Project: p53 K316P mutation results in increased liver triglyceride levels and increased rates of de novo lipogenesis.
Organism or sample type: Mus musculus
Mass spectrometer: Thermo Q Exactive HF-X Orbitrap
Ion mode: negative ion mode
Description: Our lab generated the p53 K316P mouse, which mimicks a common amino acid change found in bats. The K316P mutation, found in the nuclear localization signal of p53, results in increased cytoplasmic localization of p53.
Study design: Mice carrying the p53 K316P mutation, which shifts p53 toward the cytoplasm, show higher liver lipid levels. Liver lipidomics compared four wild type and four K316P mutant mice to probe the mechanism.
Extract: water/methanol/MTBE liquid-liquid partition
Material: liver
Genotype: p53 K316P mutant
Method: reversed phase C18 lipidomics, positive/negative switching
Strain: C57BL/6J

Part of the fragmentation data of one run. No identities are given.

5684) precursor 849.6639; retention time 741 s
61.001 [132]
78.958 [1000]
136.891 [78]
151.878 [66]
168.042 [744]
186.189 [78]
520.081 [69]
799.669 [321]

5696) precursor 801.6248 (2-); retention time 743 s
61.002 [38]
78.958 [1000]
80.962 [39]
122.984 [26]
168.042 [530]
169.046 [70]
170.048 [37]
530.770 [20]
702.861 [23]

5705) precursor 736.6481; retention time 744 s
61.000 [251]
89.023 [1000]
372.243 [249]
683.786 [244]

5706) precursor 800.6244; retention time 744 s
61.011 [40]
78.958 [1000]
88.992 [21]
168.042 [595]
169.046 [42]
302.236 [81]
713.121 [41]

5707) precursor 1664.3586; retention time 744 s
133.284 [63]
140.141 [61]
168.042 [339]
302.186 [204]
799.672 [1000]

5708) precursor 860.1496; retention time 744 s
61.001 [123]
78.958 [1000]
79.009 [63]
147.962 [64]
168.042 [857]
236.107 [68]
342.290 [68]
348.396 [76]
799.670 [324]

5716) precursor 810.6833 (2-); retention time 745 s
59.013 [783]
61.013 [504]
65.886 [280]
71.013 [347]
89.023 [597]
101.023 [366]
107.447 [268]
118.992 [301]
120.881 [280]
152.994 [287]
201.687 [260]
283.263 [1000]
389.306 [312]
665.273 [300]
704.521 [296]
712.927 [538]
752.565 [326]
843.273 [276]

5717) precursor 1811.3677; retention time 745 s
148.998 [194]
168.043 [565]
266.659 [182]
366.600 [174]
419.641 [228]
630.292 [189]
799.672 [1000]
800.677 [400]
904.267 [197]

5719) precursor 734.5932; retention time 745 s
56.631 [187]
60.767 [359]
68.995 [857]
84.542 [192]
108.713 [206]
112.985 [1000]
216.355 [407]
216.379 [604]
225.500 [245]
432.101 [238]

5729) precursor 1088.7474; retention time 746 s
140.924 [284]
143.118 [640]
144.102 [385]
155.082 [486]
186.124 [559]
197.129 [1000]
256.203 [441]
273.729 [300]
508.351 [472]
707.005 [462]

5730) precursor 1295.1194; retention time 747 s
122.031 [407]
159.933 [418]
314.810 [430]
778.428 [448]
1295.109 [1000]

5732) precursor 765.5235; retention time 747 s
58.944 [418]
61.001 [1000]
81.076 [443]
86.961 [429]
87.925 [459]
95.120 [542]
103.919 [748]
165.960 [462]
282.830 [484]
302.233 [895]
570.891 [594]
571.088 [479]
672.487 [466]

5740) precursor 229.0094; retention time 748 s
229.009 [1000]

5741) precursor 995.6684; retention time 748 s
112.984 [1000]
122.978 [95]
191.975 [113]
302.235 [177]
389.375 [98]
916.630 [126]

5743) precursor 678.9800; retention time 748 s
61.003 [50]
61.006 [76]
125.099 [48]
166.992 [1000]
195.956 [40]
195.978 [46]
314.987 [165]
449.464 [50]
498.398 [43]
546.632 [47]
678.979 [148]

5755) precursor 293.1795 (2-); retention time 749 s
61.005 [15]
92.994 [17]
96.959 [496]
136.089 [15]
192.115 [13]
193.159 [56]
229.028 [15]
233.004 [12]
242.987 [17]
244.984 [12]
249.186 [14]
252.990 [21]
272.996 [27]
293.179 [1000]

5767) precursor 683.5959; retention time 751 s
61.004 [673]
61.987 [1000]
132.071 [214]
142.913 [244]
283.214 [248]
669.111 [285]

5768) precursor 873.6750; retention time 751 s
61.002 [72]
61.987 [1000]
78.958 [611]
108.968 [45]
115.842 [32]
124.947 [42]
144.171 [33]
168.042 [446]
195.245 [34]
257.316 [35]
404.093 [39]
604.140 [37]
813.684 [223]

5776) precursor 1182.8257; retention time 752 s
155.082 [566]
197.128 [820]
219.985 [535]
302.192 [1000]
373.935 [563]
613.535 [684]

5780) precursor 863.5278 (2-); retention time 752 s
61.002 [1000]
62.948 [452]
90.668 [397]
97.902 [412]
117.741 [442]
146.431 [472]
187.016 [448]
213.015 [948]
262.984 [409]
315.882 [427]
332.269 [545]
389.806 [426]
435.023 [571]
625.984 [426]
759.486 [402]

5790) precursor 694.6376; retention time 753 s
61.005 [1000]
73.061 [531]
483.471 [626]
648.632 [691]
667.235 [597]

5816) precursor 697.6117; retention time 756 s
54.053 [293]
61.001 [894]
61.987 [1000]
694.706 [330]

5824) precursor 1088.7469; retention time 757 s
127.050 [248]
129.102 [261]
143.118 [487]
155.081 [467]
155.985 [243]
186.124 [501]
197.129 [1000]
256.203 [315]
299.207 [266]
579.379 [235]
652.848 [239]
704.539 [230]
893.608 [295]
1088.733 [489]

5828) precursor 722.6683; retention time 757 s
56.928 [693]
61.000 [861]
81.117 [637]
114.024 [593]
252.054 [682]
714.545 [652]
722.664 [1000]

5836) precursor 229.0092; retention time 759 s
229.009 [1000]

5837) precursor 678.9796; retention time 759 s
61.004 [73]
96.902 [36]
166.992 [1000]
314.986 [178]
437.469 [50]
583.929 [42]
625.041 [47]
678.981 [129]

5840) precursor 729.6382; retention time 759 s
61.002 [1000]
61.987 [614]
70.027 [399]
176.900 [418]
241.158 [413]
589.475 [467]

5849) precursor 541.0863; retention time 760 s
59.893 [30]
61.004 [66]
195.023 [82]
213.014 [763]
231.024 [38]
257.003 [40]
497.018 [70]
497.096 [1000]

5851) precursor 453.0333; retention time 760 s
61.005 [97]
63.968 [50]
92.995 [46]
100.120 [42]
112.984 [58]
143.011 [245]
213.014 [416]
239.010 [68]
421.917 [46]
453.033 [1000]

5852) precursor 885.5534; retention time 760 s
78.958 [680]
283.265 [1000]
328.360 [655]
549.042 [680]
558.386 [619]

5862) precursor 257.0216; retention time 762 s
61.003 [129]
61.006 [92]
140.996 [94]
145.030 [73]
190.992 [109]
192.990 [82]
209.003 [113]
210.949 [122]
212.993 [93]
213.014 [1000]
216.990 [332]
228.989 [181]
231.025 [94]
236.997 [127]

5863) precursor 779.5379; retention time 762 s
61.006 [1000]
95.933 [577]
103.920 [563]
391.702 [755]

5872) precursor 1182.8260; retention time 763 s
120.855 [420]
159.834 [479]
176.789 [515]
197.129 [1000]
302.194 [975]
369.777 [506]
528.188 [495]

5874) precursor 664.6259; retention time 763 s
61.000 [441]
61.004 [944]
167.107 [508]
664.620 [1000]

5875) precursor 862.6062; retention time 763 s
61.004 [784]
78.963 [394]
85.872 [450]
88.935 [386]
98.086 [421]
100.906 [441]
101.032 [383]
213.015 [1000]
302.186 [877]
450.756 [443]
699.069 [510]

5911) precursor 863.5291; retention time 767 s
61.009 [880]
213.013 [1000]
313.167 [324]
657.660 [345]
709.005 [652]
818.140 [419]

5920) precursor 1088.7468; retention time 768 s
143.119 [516]
155.083 [851]
186.125 [390]
197.129 [1000]
256.203 [759]
282.184 [322]
299.211 [449]
302.189 [483]
325.196 [325]
452.952 [302]
762.487 [294]
778.843 [290]
824.176 [366]
1036.617 [309]
1088.741 [380]

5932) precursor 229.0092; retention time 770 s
229.009 [1000]

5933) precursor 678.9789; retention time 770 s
81.042 [47]
166.992 [1000]
302.194 [100]
314.987 [151]
678.977 [179]

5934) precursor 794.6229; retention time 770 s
58.916 [140]
61.009 [240]
61.989 [149]
138.006 [156]
149.987 [166]
186.895 [168]
215.786 [156]
219.066 [1000]
287.128 [209]
779.597 [345]

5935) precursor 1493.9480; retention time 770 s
152.995 [621]
277.217 [482]
279.232 [1000]
415.225 [267]

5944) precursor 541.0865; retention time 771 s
88.016 [32]
192.248 [32]
195.024 [113]
213.014 [804]
257.003 [51]
265.929 [35]
497.096 [1000]

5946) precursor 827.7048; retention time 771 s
61.005 [202]
78.958 [1000]
168.043 [591]
827.702 [156]

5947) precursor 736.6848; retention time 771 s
59.407 [239]
60.842 [443]
70.863 [278]
71.373 [260]
72.176 [256]
87.840 [209]
114.656 [243]
162.944 [254]
215.569 [1000]
215.595 [619]

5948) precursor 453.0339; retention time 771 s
143.010 [256]
213.014 [568]
302.229 [88]
453.035 [1000]

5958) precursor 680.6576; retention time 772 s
61.006 [468]
66.961 [202]
95.966 [198]
108.990 [214]
132.094 [234]
166.992 [1000]
167.996 [266]
302.189 [458]
529.039 [207]
633.743 [222]

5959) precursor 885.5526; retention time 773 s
83.942 [509]
99.893 [534]
204.067 [579]
283.265 [1000]
563.369 [596]

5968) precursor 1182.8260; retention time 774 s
140.037 [814]
197.130 [1000]
487.388 [868]
515.216 [994]
601.078 [942]
919.222 [855]

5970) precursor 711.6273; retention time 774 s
61.005 [225]
61.987 [1000]
169.892 [89]
302.184 [217]
530.023 [98]
535.444 [100]

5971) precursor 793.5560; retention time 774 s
61.005 [1000]
106.953 [365]
143.827 [353]
252.738 [344]
302.192 [647]
734.419 [434]

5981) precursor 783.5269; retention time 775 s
61.008 [1000]
61.011 [596]
97.126 [437]
103.919 [786]
104.115 [424]
297.746 [529]
373.285 [473]
642.774 [558]
707.620 [675]

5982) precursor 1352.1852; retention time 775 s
103.919 [297]
131.939 [230]
168.825 [210]
216.077 [1000]
287.280 [211]
392.395 [233]

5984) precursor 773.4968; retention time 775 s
57.007 [278]
61.001 [547]
81.997 [277]
125.872 [292]
142.875 [1000]
276.725 [262]

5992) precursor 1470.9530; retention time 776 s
102.042 [57]
146.936 [61]
152.995 [494]
277.217 [129]
279.233 [1000]
280.237 [244]
415.225 [183]
433.235 [87]
554.066 [60]

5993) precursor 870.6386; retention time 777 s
154.146 [218]
169.866 [239]
217.023 [1000]
398.256 [288]

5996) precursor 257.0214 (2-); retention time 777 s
54.408 [52]
60.683 [116]
62.413 [59]
66.740 [93]
104.698 [61]
167.992 [64]
181.193 [65]
188.997 [72]
190.006 [75]
213.014 [1000]
216.989 [340]
217.942 [175]
228.990 [144]
236.994 [91]

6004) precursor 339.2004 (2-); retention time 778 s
50.721 [10]
55.998 [9]
61.004 [19]
69.313 [9]
90.023 [9]
122.745 [9]
183.011 [84]
184.020 [11]
198.145 [9]
201.583 [10]
219.005 [10]
250.994 [12]
278.987 [33]
290.985 [27]
298.994 [21]
303.525 [10]
318.983 [37]
339.200 [1000]

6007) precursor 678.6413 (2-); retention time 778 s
50.338 [39]
61.011 [77]
77.108 [32]
162.240 [42]
163.530 [40]
166.992 [1000]
182.876 [37]
186.557 [39]
314.986 [137]
389.275 [40]
440.222 [41]
595.984 [50]
709.694 [59]

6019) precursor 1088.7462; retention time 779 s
101.070 [319]
143.117 [237]
155.082 [466]
157.135 [225]
186.124 [534]
197.130 [1000]
225.936 [237]
256.203 [502]
290.712 [256]
302.238 [672]
508.358 [300]
552.709 [216]
677.675 [237]
693.511 [233]
709.606 [255]
709.729 [244]
893.618 [406]
1088.730 [326]

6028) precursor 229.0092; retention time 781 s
229.009 [1000]
